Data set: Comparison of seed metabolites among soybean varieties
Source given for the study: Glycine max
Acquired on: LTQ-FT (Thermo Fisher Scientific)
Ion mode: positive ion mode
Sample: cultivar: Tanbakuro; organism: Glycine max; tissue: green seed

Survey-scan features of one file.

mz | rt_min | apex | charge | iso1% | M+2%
741.472 | 49.61 | 1.2e3 | - | - | -
685.450 | 49.61 | 1.0e3 | - | - | -
1123.464 | 49.61 | 9.3e2 | - | - | -
551.352 | 49.65 | 1.8e3 | - | - | -
695.448 | 49.65 | 1.5e3 | - | - | -
699.596 | 49.65 | 1.1e3 | - | - | -
741.493 | 49.65 | 1.0e3 | - | - | -
391.293 | 49.65 | 8.1e2 | - | - | -
540.612 | 49.70 | 2.5e3 | - | - | -
687.497 | 49.70 | 1.1e3 | - | - | -
810.872 | 49.70 | 9.6e2 | - | - | -
569.806 | 49.70 | 8.6e2 | - | - | -
1120.692 | 49.74 | 1.7e3 | - | - | -
378.016 | 49.79 | 2.4e3 | - | - | -
1133.710 | 49.79 | 2.1e3 | - | - | -
695.400 | 49.79 | 1.7e3 | - | - | -
1118.598 | 49.79 | 1.0e3 | 1 | 65 | -
188.016 | 49.79 | 9.0e2 | - | - | -
1140.783 | 49.79 | 7.7e2 | - | - | -
1123.709 | 49.83 | 5.4e3 | 1 | 58 | -
377.041 | 49.83 | 2.7e3 | - | - | -
1118.630 | 49.83 | 2.1e3 | - | - | -
1123.819 | 49.83 | 1.7e3 | 1 | 47 | -
717.493 | 49.83 | 1.5e3 | - | - | -
1140.570 | 49.83 | 1.5e3 | - | - | -
347.725 | 49.83 | 1.3e3 | - | - | -
561.820 | 49.83 | 1.1e3 | - | - | -
1119.557 | 49.83 | 1.0e3 | - | - | -
117.589 | 49.83 | 8.2e2 | - | - | -
1139.698 | 49.88 | 2.6e3 | - | - | -
1123.593 | 49.88 | 2.3e3 | - | - | -
569.830 | 49.88 | 9.0e2 | - | - | -
610.260 | 49.88 | 8.9e2 | - | - | -
376.019 | 49.92 | 2.4e3 | - | - | -
811.920 | 49.92 | 1.6e3 | - | - | -
1123.431 | 49.92 | 9.1e2 | - | - | -
717.561 | 49.92 | 7.5e2 | - | - | -
1494.510 | 49.97 | 1.5e3 | - | - | -
189.015 | 49.97 | 9.1e2 | - | - | -
378.016 | 50.01 | 2.6e3 | - | - | -
379.031 | 50.01 | 1.2e3 | - | - | -
810.942 | 50.01 | 9.0e2 | - | - | -
695.416 | 50.06 | 1.2e3 | - | - | -
1141.585 | 50.06 | 7.8e2 | - | - | -
236.184 | 50.10 | 3.1e3 | - | - | -
1139.568 | 50.10 | 1.9e3 | - | - | -
466.293 | 50.10 | 1.8e3 | - | - | -
569.806 | 50.10 | 9.7e2 | - | - | -
391.287 | 50.15 | 1.8e3 | - | - | -
1143.723 | 50.15 | 1.6e3 | - | - | -
609.242 | 50.15 | 8.9e2 | - | - | -
1057.540 | 50.19 | 1.7e3 | - | - | -
897.527 | 50.19 | 1.5e3 | - | - | -
1132.661 | 50.19 | 1.4e3 | - | - | -
449.253 | 50.19 | 1.2e3 | - | - | -
810.392 | 50.19 | 1.0e3 | - | - | -
1142.661 | 50.24 | 2.0e3 | - | - | -
467.296 | 50.24 | 1.3e3 | - | - | -
1132.569 | 50.24 | 1.1e3 | - | - | -
1144.729 | 50.28 | 1.3e3 | - | - | -
756.520 | 50.28 | 9.9e2 | - | - | -
450.269 | 50.33 | 2.4e3 | - | - | -
304.639 | 50.33 | 1.1e3 | - | - | -
449.247 | 50.33 | 1.1e3 | - | - | -
559.343 | 50.33 | 8.8e2 | - | - | -
711.460 | 50.37 | 1.2e3 | - | - | -
449.239 | 50.37 | 1.1e3 | - | - | -
609.229 | 50.37 | 8.5e2 | - | - | -
1102.840 | 50.37 | 7.8e2 | - | - | -
1126.687 | 50.42 | 1.6e3 | - | - | -
1118.858 | 50.42 | 1.2e3 | - | - | -
376.054 | 50.42 | 9.2e2 | - | - | -
1124.789 | 50.42 | 8.7e2 | - | - | -
1140.746 | 50.46 | 1.9e3 | - | - | -
380.024 | 50.46 | 1.6e3 | - | - | -
1133.658 | 50.46 | 1.5e3 | - | - | -
626.279 | 50.46 | 9.7e2 | - | - | -
700.492 | 50.46 | 7.6e2 | - | - | -
382.029 | 50.51 | 1.6e3 | - | - | -
304.640 | 50.51 | 9.4e2 | - | - | -
727.493 | 50.51 | 9.3e2 | - | - | -
796.594 | 50.55 | 3.4e3 | - | - | -
1132.790 | 50.55 | 2.4e3 | - | - | -
1123.779 | 50.55 | 1.6e3 | - | - | -
1139.479 | 50.55 | 1.0e3 | - | - | -
1132.868 | 50.55 | 8.0e2 | - | - | -
1118.629 | 50.60 | 1.9e3 | - | - | -
1134.711 | 50.60 | 1.3e3 | - | - | -
810.942 | 50.60 | 1.1e3 | - | - | -
377.031 | 50.60 | 1.1e3 | - | - | -
550.839 | 50.60 | 8.6e2 | - | - | -
717.546 | 50.64 | 9.7e2 | - | - | -
573.488 | 50.64 | 9.1e2 | - | - | -
685.450 | 50.64 | 8.5e2 | - | - | -
716.454 | 50.69 | 1.3e3 | - | - | -
810.371 | 50.69 | 1.2e3 | - | - | -
716.472 | 50.73 | 1.2e3 | - | - | -
716.542 | 50.78 | 2.1e3 | - | - | -
569.818 | 50.78 | 9.5e2 | - | - | -
1133.579 | 50.78 | 9.4e2 | - | - | -
687.487 | 50.78 | 9.4e2 | - | - | -
797.597 | 50.82 | 1.6e3 | - | - | -
550.829 | 50.82 | 1.2e3 | - | - | -
796.549 | 50.82 | 1.1e3 | - | - | -
609.229 | 50.82 | 8.1e2 | - | - | -
617.515 | 50.87 | 2.3e3 | - | - | -
1118.599 | 50.87 | 9.5e2 | - | - | -
812.544 | 50.91 | 1.3e3 | - | - | -
1103.757 | 50.91 | 1.2e3 | - | - | -
1139.785 | 50.91 | 8.0e2 | - | - | -
378.016 | 50.96 | 2.6e3 | - | - | -
469.354 | 50.96 | 1.9e3 | - | - | -
687.497 | 50.96 | 1.4e3 | - | - | -
378.046 | 50.96 | 1.3e3 | - | - | -
717.511 | 50.96 | 1.0e3 | - | - | -
779.568 | 50.96 | 9.5e2 | - | - | -
716.489 | 51.00 | 2.1e3 | - | - | -
376.048 | 51.00 | 1.7e3 | - | - | -
308.001 | 51.00 | 1.6e3 | - | - | -
1139.523 | 51.00 | 8.8e2 | - | - | -
609.267 | 51.05 | 1.4e3 | - | - | -
1132.614 | 51.05 | 1.2e3 | 1 | 74 | -
117.589 | 51.05 | 7.8e2 | - | - | -
1134.836 | 51.05 | 7.7e2 | - | - | -
1133.711 | 51.14 | 2.6e3 | - | - | -
1139.700 | 51.14 | 2.5e3 | - | - | -
728.523 | 51.14 | 2.1e3 | - | - | -
1132.658 | 51.14 | 1.8e3 | - | - | -
780.555 | 51.14 | 1.3e3 | - | - | -
378.045 | 51.14 | 1.2e3 | - | - | -
1132.572 | 51.14 | 8.4e2 | - | - | -
609.294 | 51.19 | 2.5e3 | - | - | -
716.509 | 51.19 | 2.2e3 | - | - | -
718.530 | 51.19 | 1.8e3 | - | - | -
699.596 | 51.19 | 1.1e3 | - | - | -
304.634 | 51.19 | 9.5e2 | - | - | -
716.558 | 51.23 | 1.7e3 | - | - | -
235.186 | 51.23 | 1.3e3 | - | - | -
378.029 | 51.28 | 2.9e3 | - | - | -
1494.525 | 51.28 | 1.5e3 | - | - | -
309.998 | 51.28 | 1.5e3 | - | - | -
741.470 | 51.28 | 1.5e3 | - | - | -
1119.647 | 51.28 | 1.3e3 | - | - | -
626.279 | 51.28 | 1.1e3 | - | - | -
304.641 | 51.28 | 1.1e3 | - | - | -
1134.748 | 51.32 | 5.1e3 | - | - | -
378.016 | 51.32 | 2.7e3 | - | - | -
377.041 | 51.32 | 2.7e3 | - | - | -
1120.757 | 51.32 | 2.3e3 | - | - | -
1139.742 | 51.32 | 2.2e3 | - | - | -
778.554 | 51.32 | 1.8e3 | - | - | -
1120.694 | 51.32 | 1.7e3 | - | - | -
1124.790 | 51.32 | 9.3e2 | - | - | -
235.191 | 51.32 | 9.0e2 | - | - | -
609.228 | 51.32 | 8.7e2 | - | - | -
376.019 | 51.36 | 2.6e3 | - | - | -
778.563 | 51.36 | 1.4e3 | - | - | -
808.593 | 51.36 | 1.3e3 | - | - | -
685.464 | 51.36 | 7.2e2 | - | - | -
795.581 | 51.41 | 4.2e3 | 1 | 28 | -
236.185 | 51.41 | 2.5e3 | - | - | -
1133.794 | 51.41 | 1.9e3 | - | - | -
1132.833 | 51.41 | 1.9e3 | - | - | -
1132.875 | 51.41 | 1.4e3 | - | - | -
794.536 | 51.41 | 1.3e3 | - | - | -
794.603 | 51.41 | 1.2e3 | - | - | -
716.502 | 51.41 | 1.1e3 | - | - | -
598.493 | 51.41 | 8.9e2 | - | - | -
741.482 | 51.41 | 8.8e2 | - | - | -
1140.703 | 51.45 | 1.7e3 | 1 | 67 | -
1140.569 | 51.45 | 1.3e3 | - | - | -
810.873 | 51.45 | 1.3e3 | - | - | -
696.437 | 51.45 | 1.1e3 | - | - | -
378.007 | 51.45 | 1.1e3 | - | - | -
189.015 | 51.45 | 9.4e2 | - | - | -
754.502 | 51.50 | 2.0e3 | - | - | -
721.445 | 51.50 | 1.6e3 | - | - | -
1132.656 | 51.50 | 1.3e3 | - | - | -
696.502 | 51.50 | 1.0e3 | - | - | -
777.552 | 51.54 | 3.4e3 | - | - | -
1135.751 | 51.54 | 1.7e3 | - | - | -
1118.857 | 51.54 | 1.4e3 | - | - | -
376.054 | 51.54 | 1.1e3 | - | - | -
707.466 | 51.54 | 9.4e2 | - | - | -
615.499 | 51.59 | 5.5e3 | - | - | -
1119.630 | 51.59 | 1.3e3 | - | - | -
810.439 | 51.59 | 7.7e2 | - | - | -
609.266 | 51.63 | 1.6e3 | - | - | -
1133.662 | 51.63 | 1.2e3 | - | - | -
379.030 | 51.63 | 1.2e3 | - | - | -
777.511 | 51.63 | 8.0e2 | - | - | -
304.641 | 51.63 | 7.6e2 | - | - | -
1118.646 | 51.68 | 1.8e3 | - | - | -
615.475 | 51.68 | 9.8e2 | - | - | -
616.502 | 51.72 | 2.8e3 | - | - | -
727.492 | 51.72 | 1.6e3 | - | - | -
1123.780 | 51.72 | 1.4e3 | - | - | -
1101.506 | 51.72 | 1.2e3 | - | - | -
685.448 | 51.72 | 1.1e3 | - | - | -
347.725 | 51.72 | 9.4e2 | - | - | -
